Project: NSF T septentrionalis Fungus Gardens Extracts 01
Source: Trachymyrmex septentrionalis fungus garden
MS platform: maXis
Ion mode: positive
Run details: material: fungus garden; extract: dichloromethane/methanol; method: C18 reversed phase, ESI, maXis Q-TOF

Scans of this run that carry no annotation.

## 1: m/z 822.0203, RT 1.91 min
* (822.0117 1000)
* (755.1024 83)
* (749.2060 118)
* (717.2545 101)
* (652.2536 108)
* (640.1464 93)
* (639.0640 149)
* (621.1746 74)
* (620.0112 92)
* (609.5028 143)
* (593.5014 115)
* (592.1678 83)
* (564.1050 118)
* (553.1248 89)
* (545.1091 86)
* (530.6472 75)
* (518.0265 97)
* (509.0420 83)
* (480.0767 82)
* (411.0519 110)
* (317.0061 121)
* (312.9789 108)

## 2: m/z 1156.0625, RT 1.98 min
* (1103.0538 80)
* (1061.0728 80)
* (1052.0159 89)
* (1024.9391 120)
* (996.5012 110)
* (984.1583 75)
* (976.4951 104)
* (945.0066 166)
* (944.0823 107)
* (943.9984 1000)
* (926.9397 92)
* (881.9445 141)
* (853.7222 92)
* (852.1055 107)
* (816.9864 87)
* (797.5641 134)
* (782.4150 85)
* (779.7227 90)
* (680.3815 125)
* (621.0453 137)
* (236.0546 95)
* (235.0636 331)

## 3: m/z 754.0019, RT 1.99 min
* (713.9670 377)
* (711.9547 1000)
* (675.9694 67)
* (630.1703 99)
* (623.1237 95)
* (618.7198 75)
* (610.9349 79)
* (609.5037 84)
* (491.8157 76)
* (484.0246 66)
* (468.9513 78)
* (464.4713 91)
* (449.1516 66)
* (432.0688 75)
* (409.9464 85)
* (393.1201 70)
* (355.1356 119)
* (320.1036 83)
* (295.0850 170)
* (293.9225 95)
* (286.0612 99)
* (253.0205 90)

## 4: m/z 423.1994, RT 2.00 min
* (423.2023 118)
* (410.0854 94)
* (385.0261 128)
* (377.0978 51)
* (360.2296 107)
* (340.8320 70)
* (339.1459 139)
* (321.2138 118)
* (313.9639 203)
* (267.1002 116)
* (241.0496 184)
* (230.0754 118)
* (225.1075 222)
* (225.0799 163)
* (223.0920 1000)
* (214.0800 112)
* (209.1889 174)
* (178.0705 110)

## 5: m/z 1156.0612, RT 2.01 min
* (1018.9378 83)
* (945.9907 85)
* (944.9841 341)
* (943.9959 1000)
* (922.0085 160)
* (918.1085 97)
* (861.5942 113)
* (804.9159 82)
* (795.5658 96)
* (761.8515 125)
* (742.3990 113)
* (693.5289 96)
* (626.5271 118)
* (624.9819 118)
* (363.0283 89)
* (239.0830 122)
* (238.9311 88)
* (237.0286 129)
* (235.0560 321)
* (234.1910 108)
* (233.1516 102)
* (176.9710 114)

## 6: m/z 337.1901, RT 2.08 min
* (337.1911 1000)
* (318.1637 115)
* (309.1695 64)
* (296.1534 124)
* (292.1393 69)
* (279.1467 68)
* (269.0315 126)
* (262.1241 68)
* (257.0496 86)
* (254.1184 92)
* (248.1017 102)
* (246.0294 77)
* (241.8344 54)
* (237.1138 117)
* (236.1064 77)
* (223.0897 114)
* (210.1169 92)
* (196.0759 63)
* (177.0632 88)

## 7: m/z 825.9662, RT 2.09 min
* (825.9673 1000)
* (822.0120 127)
* (755.9249 33)
* (720.8148 39)
* (693.9489 34)
* (615.7231 50)
* (609.1606 34)
* (588.0365 32)
* (580.1207 67)
* (548.0421 34)
* (545.9917 41)
* (527.0742 34)
* (504.9832 33)
* (497.0154 42)
* (454.9354 34)
* (438.0611 60)
* (337.9030 36)
* (333.0312 35)
* (284.9380 48)
* (265.8971 31)
* (259.0437 37)
* (223.0976 55)

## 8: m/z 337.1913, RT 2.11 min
* (337.1908 1000)
* (299.0829 108)
* (299.0095 108)
* (291.1496 98)
* (281.1042 104)
* (280.1272 116)
* (279.1415 116)
* (266.1200 119)
* (260.1041 90)
* (257.0263 83)
* (256.2628 241)
* (238.1094 76)
* (236.9633 55)
* (236.0998 91)
* (218.0886 94)
* (213.0505 113)
* (186.0856 130)

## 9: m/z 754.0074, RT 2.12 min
* (713.9471 422)
* (712.9544 181)
* (711.9547 1000)
* (710.0054 110)
* (599.9333 146)
* (578.0513 131)
* (550.5037 167)
* (523.0137 97)
* (521.1113 142)
* (514.9068 134)
* (494.5074 121)
* (490.2196 130)
* (487.5344 118)
* (433.0809 139)
* (390.8787 145)
* (337.1661 170)
* (324.1021 121)
* (323.1133 101)
* (288.1100 98)
* (285.0117 112)
* (268.8555 119)
* (197.0797 101)

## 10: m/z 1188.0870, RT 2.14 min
* (1037.9042 89)
* (1021.7004 80)
* (1019.9586 81)
* (944.5198 137)
* (943.9653 199)
* (932.0576 114)
* (904.5269 95)
* (852.8011 80)
* (843.9474 175)
* (770.5070 104)
* (714.9713 74)
* (676.0469 73)
* (622.7988 85)
* (592.6410 75)
* (570.9747 104)
* (552.8042 94)
* (530.9711 100)
* (269.0986 226)
* (267.1179 132)
* (267.0847 1000)
* (263.0057 73)
* (235.0557 107)

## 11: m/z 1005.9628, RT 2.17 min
* (1005.9630 1000)
* (945.0242 142)
* (943.9921 458)
* (922.0098 261)
* (808.9872 181)
* (771.8194 119)
* (680.6968 110)
* (619.9913 94)
* (606.7880 104)
* (555.1370 109)
* (547.0100 100)
* (541.0663 94)
* (524.0524 114)
* (513.0840 159)
* (506.9940 94)
* (409.8587 114)
* (354.9603 192)
* (297.1336 94)
* (293.0643 132)
* (279.1175 139)
* (277.1075 135)
* (274.1355 135)

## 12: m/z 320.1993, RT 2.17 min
* (318.3226 161)
* (257.1105 265)
* (257.0296 152)
* (251.1153 253)
* (250.1181 192)
* (239.0382 161)
* (238.1236 555)
* (236.1095 1000)
* (234.9659 276)
* (217.0823 155)
* (210.0898 369)
* (208.0782 183)
* (195.0731 118)
* (194.1306 206)
* (185.0437 245)
* (183.0721 234)
* (180.9222 101)

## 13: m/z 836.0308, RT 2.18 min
* (836.0273 564)
* (809.0070 188)
* (808.0004 1000)
* (770.8802 140)
* (767.1383 103)
* (734.1981 146)
* (729.0184 129)
* (695.9640 99)
* (682.9991 124)
* (676.9849 146)
* (655.0270 94)
* (650.8453 118)
* (648.4503 97)
* (622.1179 94)
* (596.9925 96)
* (592.4767 185)
* (499.0423 113)
* (451.0984 114)
* (445.9364 121)
* (385.1670 113)
* (372.1685 168)
* (306.0566 108)

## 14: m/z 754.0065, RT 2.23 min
* (746.0386 79)
* (713.9543 383)
* (712.9658 115)
* (712.1815 123)
* (711.9533 1000)
* (694.2378 65)
* (687.1518 92)
* (683.0264 87)
* (676.0185 87)
* (584.9869 114)
* (582.9444 63)
* (562.9459 134)
* (560.0785 74)
* (552.8699 102)
* (547.1865 87)
* (440.4694 85)
* (424.0128 73)
* (416.9281 78)
* (400.0870 70)
* (397.0760 109)
* (267.0799 73)
* (236.0347 147)

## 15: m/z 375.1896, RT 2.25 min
* (375.1939 276)
* (373.2207 122)
* (373.1724 698)
* (344.2300 115)
* (342.1587 247)
* (325.1825 168)
* (314.1619 219)
* (313.1513 1000)
* (295.1448 208)
* (277.1066 117)
* (275.3356 146)
* (265.0434 115)
* (259.1175 114)
* (249.1210 166)
* (246.0846 137)
* (240.0935 164)
* (225.0771 119)
* (224.0314 195)
* (221.1176 147)
* (209.0841 149)
* (208.0878 132)
* (190.0049 195)

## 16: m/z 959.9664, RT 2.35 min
* (957.9930 1000)
* (899.0947 139)
* (787.6180 125)
* (761.1312 134)
* (747.3793 152)
* (694.0798 117)
* (682.0497 128)
* (664.1576 128)
* (657.1311 150)
* (640.1052 119)
* (616.0954 174)
* (607.1293 117)
* (569.0711 132)
* (566.0471 146)
* (541.9929 187)
* (462.0381 139)
* (400.0345 156)
* (387.1471 128)
* (371.1423 117)
* (367.0414 125)
* (336.1060 141)
* (279.0871 130)

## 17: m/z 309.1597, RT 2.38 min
* (309.1621 1000)
* (293.1416 129)
* (292.1331 217)
* (274.1260 76)
* (262.1196 232)
* (254.1142 149)
* (248.1080 69)
* (238.1233 103)
* (237.1143 240)
* (236.1077 770)
* (234.0909 84)
* (222.0924 102)
* (220.0757 58)
* (218.1002 78)
* (210.0906 828)
* (208.0760 117)
* (204.0396 78)
* (196.0762 135)
* (195.0699 179)
* (193.0974 57)
* (192.9985 55)
* (183.0652 71)

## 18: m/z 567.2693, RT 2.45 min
* (457.9470 96)
* (450.0248 76)
* (424.9752 91)
* (351.9753 107)
* (346.7073 136)
* (327.1098 84)
* (326.1319 101)
* (325.1294 89)
* (325.0648 67)
* (324.1756 211)
* (323.1750 1000)
* (315.0528 92)
* (310.1630 90)
* (299.0783 67)
* (294.1505 107)
* (290.1183 98)
* (271.0926 115)
* (267.0844 81)
* (260.0682 72)
* (235.0560 125)
* (205.0526 73)
* (196.0645 98)

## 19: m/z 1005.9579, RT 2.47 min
* (1005.9630 1000)
* (944.9741 154)
* (944.0103 203)
* (943.9761 186)
* (864.9260 190)
* (822.6103 182)
* (821.7233 147)
* (801.1170 177)
* (774.9397 201)
* (750.5752 160)
* (735.1990 152)
* (733.2050 179)
* (727.2823 150)
* (720.2006 224)
* (652.8385 156)
* (630.1193 169)
* (605.1116 147)
* (465.1188 192)
* (402.1690 165)
* (387.1995 182)
* (379.9539 177)
* (265.1023 252)

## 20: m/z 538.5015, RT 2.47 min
* (511.0644 148)
* (468.7673 139)
* (381.1227 166)
* (375.9217 172)
* (369.0632 143)
* (351.1378 168)
* (339.1588 133)
* (325.1797 277)
* (324.1736 432)
* (323.1768 1000)
* (311.1462 201)
* (311.1047 211)
* (307.9394 195)
* (300.0873 256)
* (299.1258 207)
* (283.1471 229)
* (281.1427 133)
* (258.1461 133)
* (252.1313 133)
* (251.0713 146)
* (231.0681 172)
* (196.0763 201)

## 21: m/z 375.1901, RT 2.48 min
* (375.1888 51)
* (373.1868 47)
* (344.1700 31)
* (343.1669 37)
* (342.1543 107)
* (341.0655 31)
* (325.1572 64)
* (315.1510 44)
* (314.1603 135)
* (313.1987 38)
* (313.1530 1000)
* (311.1346 44)
* (281.1295 59)
* (263.1147 60)
* (259.0965 53)
* (251.0402 34)
* (238.0904 47)
* (226.0844 36)
* (207.0950 32)
* (197.1138 33)
* (193.0792 32)
* (182.1102 35)

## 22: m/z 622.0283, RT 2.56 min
* (622.0350 1000)
* (593.1006 146)
* (565.0981 156)
* (563.2106 147)
* (558.0165 208)
* (545.1436 169)
* (540.0031 201)
* (424.1523 155)
* (418.1011 156)
* (396.1519 167)
* (393.9655 231)
* (377.1322 158)
* (343.1721 197)
* (341.1532 293)
* (338.1677 192)
* (337.1609 160)
* (326.1487 178)
* (290.9401 179)
* (277.0938 203)
* (229.1246 144)
* (223.0862 203)
* (207.9618 160)

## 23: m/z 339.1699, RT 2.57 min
* (339.1721 1000)
* (322.1638 302)
* (293.1715 92)
* (280.1300 167)
* (279.1240 436)
* (262.1212 89)
* (261.1184 70)
* (257.0751 77)
* (251.1309 261)
* (249.1143 94)
* (248.1086 67)
* (247.0983 91)
* (239.1168 79)
* (238.1264 68)
* (237.1096 151)
* (236.1035 739)
* (235.0964 120)
* (234.1289 74)
* (234.0875 73)
* (211.1014 135)
* (210.0903 451)
* (206.1133 73)

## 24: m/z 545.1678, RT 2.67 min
* (512.0855 69)
* (453.9489 66)
* (435.1423 71)
* (429.1139 65)
* (409.1915 90)
* (355.1619 125)
* (354.0609 71)
* (342.0179 63)
* (303.0745 89)
* (302.1258 71)
* (302.0756 354)
* (301.0756 1000)
* (299.1465 71)
* (269.1020 65)
* (268.1169 121)
* (267.1216 83)
* (267.0828 435)
* (253.1129 70)
* (246.0729 78)
* (236.0126 83)
* (226.0350 89)
* (213.0712 63)

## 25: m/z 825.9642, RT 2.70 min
* (825.9666 1000)
* (822.0060 161)
* (709.2440 49)
* (693.9938 58)
* (634.9928 53)
* (577.0543 52)
* (546.0890 41)
* (541.6913 84)
* (527.0226 44)
* (496.0986 68)
* (493.1107 46)
* (411.1637 42)
* (400.0419 46)
* (396.0798 54)
* (392.1423 43)
* (387.1884 74)
* (353.9537 43)
* (353.1125 43)
* (254.1445 47)
* (254.0625 59)
* (205.0395 50)
* (197.0756 41)

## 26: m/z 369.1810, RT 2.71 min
* (367.2056 573)
* (341.1582 297)
* (340.1794 675)
* (340.1431 1000)
* (338.1682 440)
* (337.1521 235)
* (323.1316 246)
* (312.1782 243)
* (295.1463 575)
* (292.1519 683)
* (291.1466 228)
* (264.1636 202)
* (261.1155 244)
* (260.1122 323)
* (249.1090 205)
* (248.1047 336)
* (238.1094 231)
* (235.0968 233)
* (214.0863 383)
* (205.1266 216)
* (185.0983 235)
* (176.0681 200)

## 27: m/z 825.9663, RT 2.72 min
* (825.9665 1000)
* (822.0285 117)
* (717.2310 52)
* (645.0959 68)
* (625.0597 50)
* (609.6480 49)
* (596.6188 49)
* (558.0992 50)
* (551.1344 57)
* (511.0576 53)
* (489.1694 55)
* (459.2273 56)
* (453.1612 45)
* (413.1497 50)
* (412.0365 71)
* (397.1340 59)
* (387.1813 52)
* (369.1154 62)
* (366.1263 46)
* (313.1334 68)
* (308.1244 48)
* (305.0618 47)

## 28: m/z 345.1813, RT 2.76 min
* (345.1810 1000)
* (327.1615 117)
* (327.1146 91)
* (325.1754 85)
* (313.1469 81)
* (312.1458 79)
* (290.9694 77)
* (284.1277 76)
* (283.1207 95)
* (266.1187 104)
* (263.0753 75)
* (261.1469 89)
* (240.1135 82)
* (237.0710 88)
* (217.1049 103)
* (215.1043 82)
* (204.0893 78)
* (202.0606 132)
* (195.0271 100)
* (188.0737 76)
* (181.8989 75)
* (176.0303 95)

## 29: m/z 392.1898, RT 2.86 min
* (361.1734 48)
* (360.1645 148)
* (333.1376 76)
* (332.1327 280)
* (331.1292 1000)
* (329.0765 43)
* (321.1642 79)
* (319.0045 39)
* (313.1207 158)
* (281.1301 35)
* (268.1440 43)
* (255.0892 38)
* (239.1001 39)
* (237.1272 36)
* (234.0781 36)
* (225.9298 40)
* (217.0972 57)
* (214.0796 42)
* (211.1227 63)
* (209.1044 42)
* (199.0589 38)
* (168.0921 34)

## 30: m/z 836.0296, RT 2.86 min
* (836.0332 827)
* (809.0139 289)
* (808.0013 1000)
* (757.4236 119)
* (711.1100 120)
* (693.0381 131)
* (673.1546 122)
* (651.6320 125)
* (570.2775 135)
* (558.6585 186)
* (543.3117 146)
* (522.1862 167)
* (521.1030 155)
* (516.3399 148)
* (449.0641 131)
* (417.1301 117)
* (379.1306 123)
* (357.1135 129)
* (346.2010 126)
* (329.1871 122)
* (264.0955 149)
* (200.1015 120)
